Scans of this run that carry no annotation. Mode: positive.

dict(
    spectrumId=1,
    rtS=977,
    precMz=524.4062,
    ions=[(264.2677, 345), (184.0729, 2344), (124.9998, 768), (105.1105, 479), (104.1072, 9999), (86.0968, 1420), (60.0815, 516)]
)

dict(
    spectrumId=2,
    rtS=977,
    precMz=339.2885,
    ions=[(339.2881, 1326), (200.2002, 954), (155.1429, 1925), (149.1322, 1371), (135.1168, 2766), (125.0959, 627), (123.1170, 1267), (121.1012, 3257), (111.1170, 1435), (111.0808, 1105), (109.1013, 3386), (107.0856, 1916), (99.0807, 617), (97.1014, 5556), (97.0651, 826), (95.0859, 7201), (93.0701, 1927), (85.1016, 2081), (84.0892, 731), (83.0860, 8949), (81.0703, 5541), (79.0547, 1150), (71.0861, 2915), (69.0705, 9999), (67.0548, 4013), (57.0706, 3940), (57.0342, 3164), (55.0550, 3481)]
)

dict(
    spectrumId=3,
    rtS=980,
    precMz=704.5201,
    ions=[(564.5051, 623), (563.5016, 1556), (313.2723, 951), (294.2783, 1363), (184.0729, 5292), (151.1482, 615), (149.1321, 1186), (137.1322, 1020), (135.1166, 2475), (123.1168, 1864), (121.1012, 2961), (111.1169, 967), (109.1013, 5102), (107.0857, 1429), (97.1015, 3559), (96.0891, 612), (95.0859, 9999), (93.0702, 1932), (86.0968, 721), (85.1016, 4138), (83.0860, 6132), (81.0703, 7294), (79.0547, 953), (71.0861, 6244), (69.0705, 5551), (67.0548, 4072), (57.0706, 5854), (55.0550, 1919)]
)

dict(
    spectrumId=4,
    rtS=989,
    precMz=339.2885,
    ions=[(339.2886, 1371), (299.0608, 1544), (163.1476, 627), (155.1427, 1759), (149.1323, 1263), (135.1167, 2284), (125.0959, 649), (123.1168, 1053), (121.1011, 3152), (111.1169, 1490), (111.0807, 881), (109.1012, 3149), (107.0857, 2121), (97.1014, 5351), (97.0650, 1266), (95.0859, 7138), (93.0702, 2170), (85.1015, 1618), (83.0859, 8280), (81.0703, 5864), (79.0548, 951), (71.0862, 2617), (71.0498, 554), (69.0705, 9999), (67.0548, 3415), (57.0706, 4018), (57.0342, 3195), (55.0550, 3537)]
)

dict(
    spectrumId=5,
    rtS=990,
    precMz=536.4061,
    ions=[(195.0024, 556), (184.0729, 2281), (124.9997, 883), (105.1104, 486), (104.1072, 9999), (97.1015, 307), (95.0859, 380), (86.0968, 1390), (83.0859, 510), (81.0703, 368), (69.0705, 466), (60.0814, 524)]
)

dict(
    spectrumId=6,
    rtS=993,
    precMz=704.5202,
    ions=[(563.5008, 1533), (325.2729, 585), (313.2713, 759), (294.2781, 1656), (184.0729, 5253), (151.1476, 622), (149.1322, 1210), (137.1320, 873), (135.1166, 2649), (123.1167, 2001), (121.1011, 2971), (111.1170, 1166), (109.1013, 4682), (107.0857, 1739), (97.1014, 3889), (96.0891, 772), (95.0858, 9999), (93.0702, 1720), (86.0968, 801), (85.1016, 4028), (83.0859, 6054), (81.0703, 7289), (79.0547, 823), (71.0861, 5551), (69.0705, 5522), (67.0548, 4265), (57.0706, 5893), (55.0549, 1860)]
)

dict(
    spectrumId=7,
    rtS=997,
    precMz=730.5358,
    ions=[(589.5181, 822), (294.2777, 749), (265.2519, 564), (184.0729, 9999), (163.1477, 606), (151.1477, 571), (149.1322, 1451), (135.1166, 3198), (124.9996, 592), (123.1169, 1427), (121.1011, 3259), (113.0960, 533), (111.1168, 1177), (109.1013, 4045), (107.0857, 1576), (97.1014, 3894), (95.0858, 8207), (93.0703, 1826), (86.0968, 1282), (85.1016, 1148), (83.0859, 5424), (81.0703, 6093), (79.0546, 900), (71.0861, 1418), (69.0705, 5522), (67.0548, 3835), (57.0706, 1755), (55.0550, 2035)]
)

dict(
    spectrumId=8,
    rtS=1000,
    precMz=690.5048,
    ions=[(550.4899, 586), (549.4863, 1888), (313.2724, 891), (311.2569, 871), (280.2620, 1899), (239.2362, 834), (237.2202, 1103), (219.2108, 806), (149.1319, 1307), (137.1322, 1732), (135.1166, 3291), (123.1166, 3469), (121.1011, 3908), (111.1168, 1767), (109.1013, 5278), (107.0857, 1302), (97.1015, 5122), (95.0858, 9999), (93.0702, 2131), (85.1016, 5161), (83.0859, 7421), (81.0703, 8544), (79.0547, 901), (71.0861, 7231), (69.0705, 5839), (67.0548, 4726), (57.0705, 7494), (55.0549, 2047)]
)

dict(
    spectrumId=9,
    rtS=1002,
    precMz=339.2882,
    ions=[(339.2880, 1450), (155.1427, 2027), (149.1324, 1107), (135.1165, 2250), (123.1170, 1217), (121.1010, 2834), (111.1169, 1517), (111.0806, 951), (109.1013, 3476), (107.0855, 1754), (99.0806, 729), (97.1014, 5517), (97.0650, 1186), (95.0858, 7016), (93.0703, 2088), (85.1016, 1416), (85.0651, 700), (83.0859, 8642), (83.0496, 656), (81.0703, 6025), (79.0548, 936), (71.0860, 2320), (71.0496, 698), (69.0704, 9999), (67.0548, 4289), (57.0706, 4353), (57.0342, 3269), (55.0549, 3698)]
)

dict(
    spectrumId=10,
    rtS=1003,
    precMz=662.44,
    ions=[(551.3270, 2035), (523.4714, 4753), (522.4201, 2995), (521.4168, 7255), (496.2680, 886), (495.2643, 9999), (439.2016, 3298), (383.1380, 613), (380.1817, 729), (362.1700, 505), (339.2884, 825), (313.2716, 379), (308.2938, 469), (306.1455, 531), (265.2516, 1027), (257.1739, 363), (254.2469, 339), (247.2419, 401), (239.2364, 397), (226.1790, 579), (211.2050, 652), (208.1688, 1493), (184.0728, 1042), (183.1371, 431), (165.1269, 946), (147.1164, 1193), (137.1322, 507)]
)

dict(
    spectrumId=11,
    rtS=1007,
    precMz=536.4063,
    ions=[(195.0024, 525), (184.0728, 2302), (124.9997, 836), (105.1104, 514), (104.1071, 9999), (97.1014, 338), (95.0859, 426), (86.0968, 1385), (83.0859, 505), (81.0702, 330), (69.0704, 419), (60.0814, 549)]
)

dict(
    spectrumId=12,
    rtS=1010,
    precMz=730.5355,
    ions=[(589.5173, 699), (294.2784, 852), (184.0729, 9999), (163.1476, 562), (151.1479, 515), (149.1322, 1539), (137.1321, 585), (135.1166, 3042), (124.9997, 515), (123.1168, 1296), (121.1012, 3347), (111.1170, 1332), (109.1013, 3930), (107.0856, 1815), (97.1015, 3891), (96.0893, 512), (95.0858, 8012), (93.0703, 1916), (86.0968, 1232), (85.1016, 1105), (83.0859, 5444), (81.0703, 6298), (79.0547, 980), (71.0862, 1493), (69.0705, 5517), (67.0548, 4221), (57.0706, 1854), (55.0550, 2103)]
)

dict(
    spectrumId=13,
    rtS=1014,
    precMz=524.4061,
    ions=[(264.2677, 751), (184.0729, 2374), (124.9997, 756), (105.1104, 552), (104.1071, 9999), (86.0968, 1349), (60.0814, 496)]
)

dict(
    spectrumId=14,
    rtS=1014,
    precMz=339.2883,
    ions=[(339.2869, 1462), (186.2208, 995), (155.1427, 2385), (149.1322, 1283), (135.1163, 2417), (123.1165, 1033), (121.1012, 2964), (111.1169, 1542), (111.0803, 878), (109.1013, 3798), (107.0857, 2248), (97.1015, 6533), (97.0651, 1222), (96.0890, 806), (95.0859, 7392), (93.0703, 2330), (85.1016, 2257), (85.0651, 680), (83.0860, 8075), (81.0703, 6069), (79.0547, 1171), (71.0861, 3130), (71.0497, 789), (69.0705, 9999), (67.0548, 3679), (57.0706, 3803), (57.0342, 3020), (55.0550, 3193)]
)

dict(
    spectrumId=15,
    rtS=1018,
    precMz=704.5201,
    ions=[(564.5045, 539), (563.5019, 1429), (313.2728, 718), (294.2779, 1765), (239.2365, 560), (184.0729, 5229), (151.1481, 613), (149.1323, 1218), (137.1319, 930), (135.1165, 2671), (123.1167, 2087), (121.1012, 2690), (111.1170, 1088), (109.1013, 4982), (107.0856, 1629), (97.1014, 3903), (96.0891, 723), (95.0859, 9999), (93.0702, 1778), (85.1016, 4123), (83.0860, 6103), (81.0703, 7509), (79.0547, 877), (71.0862, 6279), (69.0705, 5634), (67.0548, 4177), (57.0706, 6196), (55.0550, 1893)]
)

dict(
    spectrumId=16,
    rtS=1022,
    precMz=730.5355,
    ions=[(589.5156, 738), (308.2932, 602), (294.2786, 850), (184.0728, 9999), (163.1477, 581), (149.1321, 1666), (137.1324, 604), (135.1166, 3242), (124.9996, 552), (123.1167, 1466), (121.1011, 3493), (111.1169, 1446), (109.1012, 4428), (107.0856, 1720), (99.0807, 575), (97.1014, 4387), (95.0858, 8554), (93.0702, 1835), (86.0968, 1009), (85.1015, 1049), (83.0859, 6044), (81.0703, 6713), (79.0546, 1069), (71.0861, 1621), (69.0704, 6342), (67.0548, 4582), (57.0706, 1787), (55.0550, 2026)]
)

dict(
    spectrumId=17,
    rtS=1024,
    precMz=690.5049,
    ions=[(550.4880, 804), (549.4886, 1752), (313.2733, 824), (311.2563, 692), (280.2623, 1645), (239.2364, 804), (237.2202, 914), (219.2107, 720), (149.1324, 1152), (137.1323, 1391), (135.1166, 2722), (123.1167, 3169), (121.1011, 3747), (111.1169, 1813), (109.1013, 4995), (107.0857, 1401), (97.1015, 4343), (95.0859, 9999), (93.0703, 1730), (85.1016, 4436), (83.0859, 7104), (81.0703, 7743), (79.0547, 917), (71.0862, 6728), (69.0705, 6171), (67.0549, 4614), (57.0706, 6791), (55.0550, 1809)]
)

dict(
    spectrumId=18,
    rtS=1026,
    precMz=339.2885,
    ions=[(339.2891, 1593), (155.1428, 2539), (149.1322, 1042), (135.1167, 2474), (125.0959, 671), (123.1167, 1107), (121.1012, 3325), (111.1170, 1595), (111.0807, 623), (109.1013, 3625), (107.0857, 1882), (97.1015, 6352), (97.0651, 1164), (95.0859, 6884), (93.0703, 2336), (85.1016, 1795), (85.0653, 723), (84.0894, 648), (83.0860, 8280), (82.0739, 604), (81.0703, 5527), (79.0546, 1071), (71.0862, 3017), (69.0705, 9999), (67.0549, 3581), (57.0706, 4128), (57.0342, 3281), (55.0550, 3576)]
)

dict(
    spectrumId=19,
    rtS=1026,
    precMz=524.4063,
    ions=[(264.2678, 956), (184.0730, 2274), (124.9997, 777), (105.1105, 547), (104.1072, 9999), (86.0968, 1294), (60.0815, 533)]
)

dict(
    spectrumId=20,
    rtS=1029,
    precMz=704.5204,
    ions=[(564.5033, 729), (563.5020, 1648), (313.2729, 894), (294.2779, 1269), (282.2783, 607), (239.2355, 733), (184.0729, 5043), (149.1320, 1203), (137.1323, 1175), (135.1165, 2759), (123.1168, 1774), (121.1011, 2788), (111.1169, 1113), (109.1013, 4785), (107.0855, 1483), (97.1014, 3520), (95.0858, 9999), (93.0701, 1750), (86.0970, 784), (85.1016, 4008), (83.0859, 6078), (81.0703, 7519), (79.0547, 1079), (71.0861, 5995), (69.0705, 5869), (67.0548, 4304), (57.0706, 5888), (55.0550, 1784)]
)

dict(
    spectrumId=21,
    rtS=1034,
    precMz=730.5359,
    ions=[(590.5200, 610), (589.5150, 809), (308.2936, 557), (294.2780, 897), (184.0729, 9999), (163.1476, 639), (151.1476, 665), (149.1322, 1739), (137.1324, 784), (135.1166, 3471), (123.1168, 1525), (121.1012, 3689), (111.1169, 1208), (109.1012, 4563), (107.0857, 2134), (97.1014, 4477), (95.0858, 8661), (93.0702, 2181), (86.0969, 1003), (85.1016, 1210), (83.0859, 6430), (81.0703, 6899), (79.0547, 1055), (71.0861, 1548), (69.0705, 5864), (67.0548, 4541), (57.0706, 2007), (55.0550, 2282)]
)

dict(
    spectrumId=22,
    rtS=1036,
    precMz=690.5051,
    ions=[(550.4869, 691), (549.4866, 1667), (313.2729, 920), (311.2579, 698), (280.2625, 1493), (239.2354, 674), (237.2205, 1130), (219.2100, 573), (149.1323, 1278), (137.1322, 1588), (135.1166, 2988), (123.1168, 2505), (121.1012, 3488), (111.1170, 1665), (109.1013, 4980), (107.0858, 1409), (97.1015, 4160), (95.0859, 9999), (93.0702, 1731), (85.1016, 4543), (83.0859, 5952), (81.0703, 8222), (79.0547, 802), (71.0861, 6474), (69.0705, 5497), (67.0548, 4343), (57.0706, 6357), (55.0550, 1993)]
)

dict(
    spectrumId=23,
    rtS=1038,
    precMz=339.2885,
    ions=[(339.2886, 1637), (155.1427, 3527), (149.1320, 1384), (135.1167, 2727), (125.0960, 843), (123.1168, 1546), (121.1013, 3244), (111.1170, 1839), (111.0807, 1023), (109.1013, 4384), (107.0857, 2026), (97.1015, 6674), (97.0652, 1318), (95.0859, 7709), (93.0702, 2396), (85.1016, 1965), (85.0652, 747), (83.0860, 9032), (81.0703, 5790), (79.0547, 1228), (74.0970, 1426), (71.0861, 2944), (71.0497, 864), (69.0705, 9999), (67.0548, 4265), (57.0706, 5253), (57.0342, 3305), (55.0550, 4072)]
)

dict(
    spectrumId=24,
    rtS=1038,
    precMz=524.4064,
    ions=[(264.2679, 1346), (250.2521, 306), (184.0730, 2333), (124.9998, 749), (105.1104, 471), (104.1072, 9999), (86.0968, 1313), (60.0815, 529)]
)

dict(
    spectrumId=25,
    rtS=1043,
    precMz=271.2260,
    ions=[(232.0687, 1432), (231.1223, 1732), (230.1397, 2763), (190.0963, 748), (189.1132, 1012), (149.1323, 659), (149.0705, 742), (148.0865, 1988), (137.1324, 924), (135.1165, 1022), (124.0870, 1990), (123.1168, 2319), (121.1011, 988), (111.1170, 1041), (109.1013, 5078), (107.0858, 763), (105.0700, 1152), (97.1014, 2158), (96.0891, 839), (95.0859, 9999), (93.0702, 726), (83.0859, 3327), (81.0703, 5205), (71.0861, 926), (69.0705, 3825), (67.0548, 2539), (57.0706, 1636), (55.0550, 957)]
)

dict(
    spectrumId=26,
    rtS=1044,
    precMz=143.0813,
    ions=[(143.0811, 782), (121.9662, 895), (102.0745, 462), (101.0711, 9999), (100.0862, 345), (100.0760, 2566), (85.0400, 4509), (84.0448, 829), (60.0450, 1131), (59.0610, 1987), (58.0658, 341)]
)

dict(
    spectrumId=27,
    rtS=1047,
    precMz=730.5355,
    ions=[(589.5140, 829), (379.2104, 803), (323.1474, 1628), (308.2935, 761), (294.2783, 1142), (184.0728, 9999), (149.1321, 2198), (137.1321, 871), (135.1165, 4008), (123.1167, 1781), (121.1010, 4126), (111.1169, 1527), (109.1012, 4902), (107.0857, 2107), (97.1014, 4841), (95.0858, 9560), (93.0702, 2248), (86.0968, 1139), (85.1016, 1279), (83.0859, 6386), (83.0494, 771), (81.0702, 7821), (79.0547, 1241), (71.0861, 1682), (69.0704, 7411), (67.0548, 4775), (57.0706, 2412), (55.0549, 2362)]
)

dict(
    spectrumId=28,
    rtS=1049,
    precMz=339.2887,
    ions=[(339.2895, 1355), (155.1426, 3252), (149.1322, 1972), (135.1165, 2445), (125.0960, 820), (123.1165, 1528), (121.1010, 3623), (111.1168, 1871), (111.0805, 1066), (109.1013, 3571), (107.0857, 2164), (99.0807, 755), (97.1014, 5517), (97.0650, 1329), (95.0858, 7592), (93.0702, 2076), (85.1015, 1872), (85.0652, 858), (83.0859, 9198), (81.0703, 6005), (79.0547, 1013), (71.0861, 3266), (71.0497, 691), (69.0704, 9999), (67.0548, 3593), (57.0706, 4338), (57.0342, 2661), (55.0549, 3750)]
)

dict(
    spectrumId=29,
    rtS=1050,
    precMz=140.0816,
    ions=[(140.0814, 2290), (138.1021, 1633), (122.0713, 1223), (100.0759, 9999), (99.0920, 599), (99.0556, 1066), (98.9844, 2418), (98.0716, 2346), (97.0763, 585), (95.0608, 325), (83.0859, 708), (69.0705, 324), (59.0610, 441), (58.0658, 358), (58.0294, 515), (57.0706, 378), (56.0502, 428), (55.0550, 309)]
)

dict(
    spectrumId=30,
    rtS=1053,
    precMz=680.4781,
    ions=[(552.3300, 469), (551.3270, 1092), (496.2676, 3296), (495.2643, 9999), (440.2052, 1512), (439.2018, 5663), (384.1421, 316), (383.1393, 1332), (184.0728, 347), (115.0866, 552), (57.0706, 578)]
)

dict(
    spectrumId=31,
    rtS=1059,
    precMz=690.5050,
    ions=[(550.4892, 593), (549.4867, 1846), (313.2730, 814), (311.2587, 575), (280.2626, 1562), (239.2365, 656), (237.2205, 1115), (163.1476, 587), (149.1320, 1349), (137.1321, 1578), (135.1166, 3100), (123.1167, 2778), (121.1012, 3872), (111.1169, 1799), (109.1012, 5136), (107.0857, 1413), (97.1015, 4733), (95.0858, 9999), (93.0702, 1539), (85.1016, 4497), (83.0859, 7070), (81.0703, 8290), (79.0546, 1095), (71.0861, 6562), (69.0705, 5800), (67.0548, 4226), (57.0706, 7280), (55.0549, 1789)]
)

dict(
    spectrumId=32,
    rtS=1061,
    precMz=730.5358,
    ions=[(589.5180, 910), (294.2779, 881), (265.2515, 719), (184.0730, 9584), (163.1478, 731), (151.1475, 665), (149.1322, 1968), (137.1322, 868), (135.1166, 3574), (123.1168, 1609), (121.1012, 4157), (111.1169, 1627), (109.1013, 4670), (107.0857, 1940), (101.0712, 621), (97.1015, 4592), (95.0859, 9999), (93.0703, 2370), (86.0969, 1111), (85.1016, 1367), (83.0860, 6840), (81.0703, 7714), (79.0547, 1367), (71.0862, 1656), (69.0705, 6982), (67.0548, 4895), (57.0706, 2213), (55.0550, 2252)]
)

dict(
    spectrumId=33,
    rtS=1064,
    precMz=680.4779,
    ions=[(552.3297, 534), (551.3278, 1080), (496.2679, 3352), (495.2645, 9999), (440.2054, 1550), (439.2020, 5356), (383.1395, 1426), (115.0866, 452), (57.0706, 673)]
)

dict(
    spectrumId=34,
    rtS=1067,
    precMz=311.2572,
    ions=[(271.1664, 463), (270.2790, 434), (161.1322, 385), (147.1165, 545), (145.0856, 610), (135.1166, 557), (128.0787, 814), (127.0753, 9999), (123.1168, 429), (121.1012, 504), (111.1169, 958), (109.1013, 1066), (107.0858, 433), (101.0712, 843), (99.0807, 2922), (98.9844, 406), (97.1015, 2086), (95.0859, 1571), (89.0601, 518), (85.1016, 1175), (83.0860, 1780), (81.0703, 1463), (73.0290, 809), (71.0861, 1947), (69.0705, 1522), (67.0548, 489), (57.0706, 1326), (55.0550, 570)]
)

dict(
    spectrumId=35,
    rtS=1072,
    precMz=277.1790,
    ions=[(277.1791, 3222), (236.1719, 1689), (235.1685, 9999), (179.1062, 745), (149.0230, 3044), (57.0705, 973)]
)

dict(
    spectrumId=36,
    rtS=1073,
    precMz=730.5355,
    ions=[(589.5199, 867), (294.2787, 1010), (184.0729, 6386), (163.1479, 760), (151.1477, 765), (149.1323, 1877), (137.1325, 845), (135.1167, 3535), (123.1167, 2125), (121.1012, 4128), (113.0959, 651), (111.1170, 1454), (109.1014, 4982), (107.0856, 2531), (101.0710, 768), (97.1015, 5717), (95.0859, 9999), (93.0703, 2485), (86.0968, 751), (85.1016, 1307), (83.0860, 6811), (81.0703, 7851), (79.0547, 1313), (71.0862, 1811), (69.0705, 8163), (67.0548, 5039), (57.0706, 2289), (55.0550, 2405)]
)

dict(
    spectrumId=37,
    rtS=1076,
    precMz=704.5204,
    ions=[(564.5062, 618), (563.5024, 1345), (495.2638, 1256), (313.2737, 898), (294.2782, 1377), (184.0729, 2734), (151.1479, 770), (149.1324, 1203), (137.1322, 1072), (135.1167, 2387), (123.1168, 1968), (121.1012, 2712), (111.1170, 1006), (109.1014, 5053), (107.0858, 1249), (97.1014, 3647), (96.0894, 604), (95.0859, 9999), (93.0702, 1969), (85.1016, 3945), (83.0859, 5873), (81.0703, 7221), (79.0546, 939), (71.0861, 6010), (69.0705, 5087), (67.0548, 4318), (57.0706, 5878), (55.0550, 1649)]
)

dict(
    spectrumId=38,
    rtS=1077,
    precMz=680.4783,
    ions=[(552.3298, 513), (551.3274, 1183), (496.2678, 3286), (495.2644, 9999), (440.2053, 1395), (439.2019, 5483), (384.1425, 314), (383.1393, 1443), (115.0866, 300), (57.0706, 713)]
)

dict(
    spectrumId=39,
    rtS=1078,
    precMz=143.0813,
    ions=[(143.0812, 793), (121.9661, 1661), (102.0745, 395), (102.0667, 323), (101.0712, 9999), (100.0866, 579), (100.0760, 2320), (100.0508, 365), (85.0401, 3696), (84.0448, 891), (60.0451, 1189), (59.0611, 2302), (58.0658, 381)]
)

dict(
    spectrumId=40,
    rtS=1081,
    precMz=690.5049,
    ions=[(550.4898, 712), (549.4857, 1501), (313.2733, 785), (311.2593, 733), (280.2626, 1678), (239.2369, 673), (237.2209, 879), (219.2102, 747), (149.1323, 1100), (137.1322, 1449), (135.1166, 3549), (123.1168, 2712), (121.1011, 3562), (111.1169, 1809), (109.1013, 4909), (107.0856, 1334), (97.1015, 4543), (95.0859, 9999), (93.0702, 2084), (85.1016, 4902), (83.0859, 6923), (81.0703, 7465), (79.0548, 978), (71.0861, 7460), (69.0705, 6098), (67.0549, 4846), (57.0706, 7382), (55.0549, 1811)]
)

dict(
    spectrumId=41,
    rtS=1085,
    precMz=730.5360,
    ions=[(589.5178, 977), (294.2782, 1098), (184.0730, 6171), (163.1475, 867), (149.1322, 1918), (137.1325, 712), (135.1166, 4150), (123.1169, 1971), (121.1012, 4460), (111.1169, 1775), (111.0808, 709), (109.1013, 5454), (107.0857, 2230), (101.0713, 1295), (97.1015, 5048), (95.0859, 9999), (93.0703, 2391), (86.0967, 787), (85.1016, 1783), (83.0860, 7250), (81.0703, 8593), (79.0546, 1383), (71.0862, 2259), (69.0705, 7480), (69.0453, 1020), (67.0548, 5288), (57.0706, 2700), (55.0550, 2661)]
)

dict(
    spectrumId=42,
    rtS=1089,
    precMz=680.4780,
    ions=[(552.3286, 446), (551.3271, 1219), (496.2675, 3381), (495.2643, 9999), (440.2052, 1456), (439.2017, 5546), (383.1395, 1348), (57.0706, 615)]
)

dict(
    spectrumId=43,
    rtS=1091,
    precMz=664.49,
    ions=[(552.3303, 907), (551.3275, 1748), (524.4747, 795), (523.4721, 1847), (522.4210, 373), (521.4167, 433), (497.2709, 864), (496.2678, 4087), (495.2646, 9999), (440.2053, 1260), (439.2020, 3894), (383.1391, 909)]
)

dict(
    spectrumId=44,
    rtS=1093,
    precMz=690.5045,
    ions=[(550.4893, 710), (549.4875, 1551), (313.2728, 810), (280.2625, 1439), (239.2361, 957), (237.2203, 1059), (219.2099, 635), (149.1321, 1289), (137.1322, 1645), (135.1166, 2878), (123.1168, 2798), (121.1012, 3657), (111.1168, 1822), (109.1012, 5029), (107.0856, 1398), (97.1015, 4448), (96.0890, 613), (95.0858, 9999), (93.0702, 1827), (85.1015, 4587), (83.0859, 6440), (81.0703, 7475), (79.0546, 1045), (71.0861, 6938), (69.0704, 5449), (67.0548, 4062), (57.0706, 6718), (55.0549, 1771)]
)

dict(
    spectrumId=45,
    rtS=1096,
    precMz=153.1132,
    ions=[(153.1129, 8276), (151.0973, 2461), (151.0860, 792), (136.0866, 3132), (124.0868, 2029), (113.0709, 821), (112.0871, 9999), (112.0507, 1557), (111.0917, 5497), (111.0799, 2416), (111.0677, 917), (111.0554, 1307), (110.0714, 6420), (109.0762, 2912), (97.0763, 1081), (97.0098, 1452), (96.0812, 778), (95.0607, 2275), (89.0602, 1444), (88.0046, 1306), (85.0764, 1709), (83.0609, 2001), (72.0813, 1308), (72.0450, 751), (71.0609, 1263), (70.0657, 3298), (69.0453, 1345), (68.0501, 1549)]
)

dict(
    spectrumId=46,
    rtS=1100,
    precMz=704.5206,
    ions=[(563.5020, 1435), (495.2649, 3484), (439.2023, 1514), (313.2722, 1027), (294.2781, 1516), (185.1278, 1254), (184.0730, 2536), (149.1320, 1256), (137.1324, 1111), (135.1166, 2739), (123.1168, 1866), (121.1012, 3174), (115.0865, 1044), (111.1167, 1089), (109.1013, 4985), (107.0858, 1517), (97.1014, 3730), (95.0858, 9999), (93.0701, 1806), (85.1016, 4087), (83.0859, 6469), (81.0703, 7314), (79.0548, 1086), (71.0861, 6054), (69.0705, 5375), (67.0548, 4545), (57.0706, 6113), (55.0550, 1979)]
)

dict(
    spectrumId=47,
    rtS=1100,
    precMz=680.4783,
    ions=[(552.3298, 512), (551.3273, 1231), (496.2678, 3291), (495.2645, 9999), (440.2055, 1445), (439.2021, 5253), (383.1394, 1300), (57.0706, 667)]
)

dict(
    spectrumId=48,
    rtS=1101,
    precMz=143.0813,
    ions=[(143.0812, 897), (121.9661, 2174), (102.0746, 456), (102.0667, 335), (101.0712, 9999), (100.0868, 734), (100.0760, 2093), (100.0508, 441), (85.0401, 3540), (84.0449, 870), (60.0451, 1119), (59.0611, 2798), (58.0659, 422), (56.0502, 310)]
)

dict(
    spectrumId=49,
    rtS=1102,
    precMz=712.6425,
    ions=[(712.6425, 906), (475.4173, 2968), (474.4140, 9999), (472.3983, 567), (461.4017, 767), (460.3983, 2619), (296.2938, 954), (278.2836, 639), (164.0080, 795), (162.1122, 592), (144.1016, 756), (120.9661, 1661), (109.1013, 317), (97.1016, 337), (95.0859, 496), (85.1017, 393), (83.0859, 412), (81.0704, 446), (71.0861, 615), (69.0704, 339), (60.0815, 314), (60.0451, 1085), (58.0659, 535), (57.0706, 503)]
)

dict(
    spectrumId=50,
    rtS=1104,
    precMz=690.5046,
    ions=[(550.4893, 635), (549.4851, 1525), (313.2735, 928), (311.2571, 696), (280.2627, 1655), (239.2371, 652), (237.2201, 946), (149.1321, 1230), (137.1323, 1637), (135.1167, 2929), (123.1168, 2514), (121.1012, 3772), (111.1169, 2033), (109.1013, 5082), (107.0859, 1470), (97.1015, 4040), (96.0889, 671), (95.0859, 9999), (93.0703, 1656), (85.1016, 5122), (83.0860, 6933), (81.0704, 8324), (79.0547, 1031), (71.0861, 7426), (69.0705, 5854), (67.0548, 4863), (57.0706, 6977), (55.0550, 1847)]
)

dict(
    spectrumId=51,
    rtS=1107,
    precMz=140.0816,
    ions=[(140.0815, 5444), (138.1022, 3205), (123.0915, 533), (122.0713, 2990), (121.0761, 693), (111.0916, 487), (100.0759, 9999), (99.0919, 1188), (99.0556, 3318), (98.9845, 976), (98.0715, 6723), (98.0478, 963), (97.0764, 1954), (95.0607, 1205), (83.0859, 1121), (83.0608, 610), (82.0655, 633), (81.0453, 563), (72.0813, 484), (72.0448, 487), (70.0657, 679), (69.0705, 439), (59.0610, 967), (58.0659, 587), (58.0294, 2759), (57.0454, 608), (56.0502, 1225), (55.0551, 595)]
)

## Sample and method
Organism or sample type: Nostoc punctiforme
Acquired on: Q Exactive
Preparation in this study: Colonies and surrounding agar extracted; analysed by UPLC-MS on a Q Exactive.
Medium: BG11 agar (with nitrogen)
Strain: ATCC 29133 (PCC 73102)
Extract: colony and surrounding agar
Genotype: pks2 knockout
Study: Nostoc punctiforme ATCC 29133
Accession: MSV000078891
